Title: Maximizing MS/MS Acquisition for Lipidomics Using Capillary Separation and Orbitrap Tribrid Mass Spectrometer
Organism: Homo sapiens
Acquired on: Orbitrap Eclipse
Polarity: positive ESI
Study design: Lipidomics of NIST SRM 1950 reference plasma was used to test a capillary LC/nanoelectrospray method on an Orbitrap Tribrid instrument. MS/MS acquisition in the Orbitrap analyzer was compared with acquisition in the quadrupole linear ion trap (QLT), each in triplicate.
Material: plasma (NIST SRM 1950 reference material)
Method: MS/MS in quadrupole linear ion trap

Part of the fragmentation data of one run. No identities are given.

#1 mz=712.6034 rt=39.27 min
83.0611 8
95.0840 7
109.1391 8
135.0800 11
144.9371 6
147.1461 9
160.9941 12
257.1730 7
299.2770 10
313.3500 7
367.2511 14
369.3460 100
423.8350 9
439.2860 18
511.7981 8
571.6610 21
610.6931 8
677.6581 7

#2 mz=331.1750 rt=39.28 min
56.9351 9
70.9481 13
81.1071 9
82.9641 9
85.0140 8
91.0230 12
95.0400 9
99.0270 100
107.9490 15
109.0181 9
117.0710 6
149.0150 13
160.9321 6
175.0860 7
176.9181 10
228.8510 9
271.0650 7
313.2041 10

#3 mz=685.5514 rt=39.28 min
73.0710 7
94.9911 5
155.0200 4
184.1281 10
221.0891 7
225.0621 5
227.2151 6
286.0531 5
356.0081 9
358.9380 15
359.8100 17
428.9431 5
429.9160 6
430.3350 8
447.7661 5
570.5790 100
570.9161 16

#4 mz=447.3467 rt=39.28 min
71.0510 17
73.0321 13
74.0441 9
85.1180 23
90.9850 10
98.9900 10
119.1461 12
134.9070 10
142.0281 14
149.0000 100
149.9130 36
166.9861 10
171.0900 11
199.0081 15
224.1270 7
226.0750 13
360.2380 9
361.9610 44

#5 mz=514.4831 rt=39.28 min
70.9541 31
84.9980 23
100.1080 70
119.0001 20
356.9271 100
357.3280 26
371.8670 20
375.2541 20
382.7650 28
385.0270 90
398.6830 81
399.3340 21
399.7430 57
430.4401 30
430.9700 52
452.2921 28
461.0811 32
496.0980 25

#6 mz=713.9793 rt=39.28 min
353.6890 29
369.3051 30
381.6981 72
396.4451 20
397.7490 41
423.8161 85
439.1901 42
465.8770 59
480.7640 35
495.4411 42
507.9220 100
511.7000 39
539.6810 27
539.9901 35
560.9921 28
575.9741 87
588.9570 35
602.9960 27

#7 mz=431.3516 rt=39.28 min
56.9590 35
70.9980 20
72.9820 23
91.0090 20
97.0291 14
119.1210 16
149.0380 19
151.0730 18
165.0361 52
167.0730 100
171.1500 12
202.1680 13
207.0280 21
217.1911 19
343.2391 12
344.9720 18
361.0560 91
413.3130 11

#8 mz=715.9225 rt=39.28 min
356.7541 30
384.7420 97
399.6740 29
400.6601 28
425.7580 13
426.7950 85
467.7380 18
468.9180 70
472.7180 14
483.8990 43
510.9500 100
514.8331 41
537.8660 13
542.9520 40
563.9700 18
578.9400 60
591.9501 24
606.0320 57

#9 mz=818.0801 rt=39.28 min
103.9761 12
184.0551 100
185.1290 8
185.9680 10
233.0991 9
354.8720 11
355.9260 7
358.6700 10
359.1210 11
384.8680 17
442.2450 10
468.7081 9
509.9110 7
510.7250 11
553.2291 21
573.9110 10
578.5811 13
729.1280 8

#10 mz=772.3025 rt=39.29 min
86.1230 5
149.0170 9
166.9980 8
184.0201 100
221.0940 18
225.0560 17
239.1221 32
268.3101 11
294.2821 5
295.1331 11
299.0210 18
369.1480 13
422.8410 4
489.9690 12
507.1890 4
510.7361 4
712.1201 5

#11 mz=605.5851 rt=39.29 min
95.1220 10
265.2271 10
266.1970 10
284.2941 9
299.2111 39
300.2180 61
346.3040 33
346.6930 12
347.3470 56
398.0351 10
445.4480 9
474.2560 8
480.7361 8
522.8740 24
564.8950 11
565.2430 11
571.5140 100
589.0380 15

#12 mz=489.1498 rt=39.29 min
72.9640 21
74.0751 19
91.0850 21
104.9910 84
119.0890 62
120.1230 16
122.9760 100
173.1100 14
177.1780 16
241.1350 18
252.8930 15
294.1550 15
321.1480 15
377.1721 42
400.9110 44
411.2501 30
418.9821 47
454.2640 14
